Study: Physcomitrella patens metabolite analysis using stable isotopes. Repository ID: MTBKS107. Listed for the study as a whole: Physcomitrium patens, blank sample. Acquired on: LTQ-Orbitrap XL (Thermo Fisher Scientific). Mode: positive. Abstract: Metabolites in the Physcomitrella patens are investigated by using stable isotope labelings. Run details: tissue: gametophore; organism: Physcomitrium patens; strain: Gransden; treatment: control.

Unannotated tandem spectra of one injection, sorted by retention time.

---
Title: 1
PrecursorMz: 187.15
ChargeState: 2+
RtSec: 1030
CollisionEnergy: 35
mz_values: [58.10,59.03,60.04,61.12,120.11,158.13,216.16,217.22,219.30,245.17,286.23,287.25,288.28,301.27,302.23,314.26,315.25,316.30,317.28]
intensity_values: [202,249,205,32,62,86,111,106,32,30,293,1000,134,89,34,104,484,83,48]

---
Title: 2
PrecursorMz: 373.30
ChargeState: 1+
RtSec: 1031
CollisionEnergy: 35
mz_values: [244.17,245.29,286.24,314.22,315.28]
intensity_values: [609,88,111,1000,193]

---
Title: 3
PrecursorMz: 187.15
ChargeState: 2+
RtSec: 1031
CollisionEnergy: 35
mz_values: [58.01,59.02,60.05,157.76,216.21,244.24,286.17,287.26,300.24,302.26,314.34,315.25,316.24]
intensity_values: [183,216,153,95,122,47,1000,231,97,34,385,120,55]

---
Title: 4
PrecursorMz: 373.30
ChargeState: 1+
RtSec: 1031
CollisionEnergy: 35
mz_values: [244.24,245.18,286.26,287.29,314.44,315.25]
intensity_values: [318,460,36,112,355,1000]

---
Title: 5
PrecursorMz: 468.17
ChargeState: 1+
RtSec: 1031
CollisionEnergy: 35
mz_values: [184.14,202.19,220.13,450.03]
intensity_values: [31,71,1000,60]

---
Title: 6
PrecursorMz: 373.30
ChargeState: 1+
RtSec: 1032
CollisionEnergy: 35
mz_values: [244.19,245.24,286.29,314.22,315.28]
intensity_values: [616,84,107,1000,224]

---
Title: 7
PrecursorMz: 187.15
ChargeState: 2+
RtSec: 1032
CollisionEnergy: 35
mz_values: [58.01,59.03,60.10,157.61,201.20,216.20,218.30,244.24,286.25,287.21,300.26,314.28,315.28,316.34]
intensity_values: [193,198,139,106,34,125,31,52,1000,195,78,386,128,51]

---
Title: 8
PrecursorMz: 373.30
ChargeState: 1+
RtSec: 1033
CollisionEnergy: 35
mz_values: [244.23,245.18,287.28,314.24,315.29]
intensity_values: [232,406,85,184,1000]

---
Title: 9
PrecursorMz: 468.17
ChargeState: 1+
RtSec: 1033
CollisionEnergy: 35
mz_values: [184.14,202.10,220.12,449.97]
intensity_values: [32,73,1000,59]

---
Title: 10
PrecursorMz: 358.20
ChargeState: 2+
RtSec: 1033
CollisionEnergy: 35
mz_values: [187.17,330.32,340.08,348.92]
intensity_values: [1000,37,52,56]

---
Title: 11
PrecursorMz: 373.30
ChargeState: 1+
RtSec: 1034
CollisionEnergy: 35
mz_values: [244.21,245.29,286.27,314.26,315.23]
intensity_values: [625,100,106,1000,196]

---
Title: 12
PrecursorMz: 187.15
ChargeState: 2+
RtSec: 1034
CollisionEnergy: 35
mz_values: [58.03,59.01,60.02,157.77,201.12,216.14,218.28,244.15,286.21,287.28,300.31,314.30,315.24,316.28]
intensity_values: [191,219,150,115,36,147,31,35,1000,189,72,366,120,50]

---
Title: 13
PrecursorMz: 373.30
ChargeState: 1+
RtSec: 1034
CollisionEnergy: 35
mz_values: [244.25,245.23,286.45,287.34,314.41,315.27]
intensity_values: [272,449,34,94,267,1000]

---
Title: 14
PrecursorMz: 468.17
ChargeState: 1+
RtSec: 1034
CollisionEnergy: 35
mz_values: [202.19,220.13,450.00]
intensity_values: [71,1000,65]

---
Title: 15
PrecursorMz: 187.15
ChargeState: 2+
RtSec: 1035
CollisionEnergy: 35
mz_values: [58.01,59.00,60.05,120.15,158.12,202.29,216.15,217.21,245.19,286.19,287.22,288.28,301.28,303.31,314.55,315.26,316.29,317.22]
intensity_values: [172,228,212,48,135,33,70,135,32,335,1000,96,76,35,74,435,133,64]

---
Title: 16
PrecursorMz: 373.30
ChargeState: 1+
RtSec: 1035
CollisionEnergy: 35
mz_values: [244.22,245.29,286.22,314.25,315.22]
intensity_values: [566,95,114,1000,200]

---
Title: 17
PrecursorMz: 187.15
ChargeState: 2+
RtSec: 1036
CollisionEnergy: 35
mz_values: [58.03,59.00,60.12,157.74,216.22,244.26,286.22,287.29,300.21,314.28,315.26,316.21]
intensity_values: [175,186,170,99,132,44,1000,177,66,376,110,52]

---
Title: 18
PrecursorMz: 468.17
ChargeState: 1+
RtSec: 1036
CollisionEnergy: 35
mz_values: [202.18,220.06,449.98]
intensity_values: [78,1000,52]

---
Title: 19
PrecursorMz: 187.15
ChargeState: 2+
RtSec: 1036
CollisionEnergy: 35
mz_values: [58.06,59.02,59.99,120.02,158.12,216.13,217.19,273.18,286.22,287.22,288.33,301.29,314.27,315.28,316.26,317.24]
intensity_values: [153,220,164,51,113,88,89,38,292,1000,68,94,86,382,84,55]

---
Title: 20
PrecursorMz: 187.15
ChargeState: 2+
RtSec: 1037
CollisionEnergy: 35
mz_values: [58.02,59.07,60.03,157.74,201.25,216.13,244.30,272.22,286.20,287.33,300.28,314.26,315.27,316.27]
intensity_values: [204,205,142,124,33,138,40,60,1000,171,72,396,149,52]

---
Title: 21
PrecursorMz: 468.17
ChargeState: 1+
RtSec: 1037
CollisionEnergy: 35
mz_values: [184.06,202.11,220.12,450.01]
intensity_values: [30,73,1000,60]

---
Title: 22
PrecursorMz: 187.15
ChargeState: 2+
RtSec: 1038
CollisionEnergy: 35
mz_values: [58.06,59.00,60.09,61.09,120.10,158.15,201.39,202.16,216.09,217.23,245.28,272.26,273.33,286.13,287.22,288.27,301.31,302.27,314.25,315.33,316.27,317.38]
intensity_values: [178,247,150,39,85,117,32,30,39,83,32,50,76,254,1000,90,60,33,91,423,106,55]

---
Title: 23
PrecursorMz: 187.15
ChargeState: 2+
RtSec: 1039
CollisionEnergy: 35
mz_values: [58.03,59.07,60.07,157.59,158.32,201.14,216.16,218.28,244.28,272.22,273.27,286.21,287.27,300.33,314.22,315.24,316.37]
intensity_values: [221,256,132,90,31,35,159,40,50,235,56,1000,195,78,381,147,72]

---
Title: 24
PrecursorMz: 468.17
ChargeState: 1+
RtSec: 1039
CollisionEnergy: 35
mz_values: [184.22,202.12,220.09,450.00]
intensity_values: [30,75,1000,53]

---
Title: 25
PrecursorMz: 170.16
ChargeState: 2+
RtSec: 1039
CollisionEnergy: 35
mz_values: [57.98,59.08,60.03,140.75,182.20,210.26,238.29,252.22,253.22,266.23,280.26,281.29]
intensity_values: [206,304,160,84,36,34,122,1000,120,83,312,62]

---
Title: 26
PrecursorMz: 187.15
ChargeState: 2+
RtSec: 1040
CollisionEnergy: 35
mz_values: [58.03,58.99,60.01,146.13,157.65,201.21,216.17,218.26,272.16,273.29,286.20,287.24,300.33,302.34,314.25,315.24,316.31]
intensity_values: [255,327,141,37,104,39,148,32,1000,148,879,193,93,38,356,135,50]

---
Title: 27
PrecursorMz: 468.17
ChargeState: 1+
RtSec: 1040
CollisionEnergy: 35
mz_values: [184.08,202.10,220.11,449.98]
intensity_values: [32,76,1000,53]

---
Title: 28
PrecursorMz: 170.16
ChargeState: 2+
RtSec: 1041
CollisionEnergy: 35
mz_values: [58.01,59.00,60.02,140.60,210.31,238.21,252.22,253.22,266.31,280.33,281.25]
intensity_values: [211,318,168,104,35,148,1000,108,88,317,70]

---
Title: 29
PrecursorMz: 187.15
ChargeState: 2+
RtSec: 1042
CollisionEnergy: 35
mz_values: [58.01,59.01,60.09,146.13,157.79,216.19,272.21,273.29,286.24,287.21,300.18,314.31,315.27,316.32]
intensity_values: [179,223,85,65,40,88,1000,165,378,71,46,174,52,48]

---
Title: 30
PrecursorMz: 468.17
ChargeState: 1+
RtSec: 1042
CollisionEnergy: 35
mz_values: [202.17,220.11,449.95]
intensity_values: [67,1000,70]
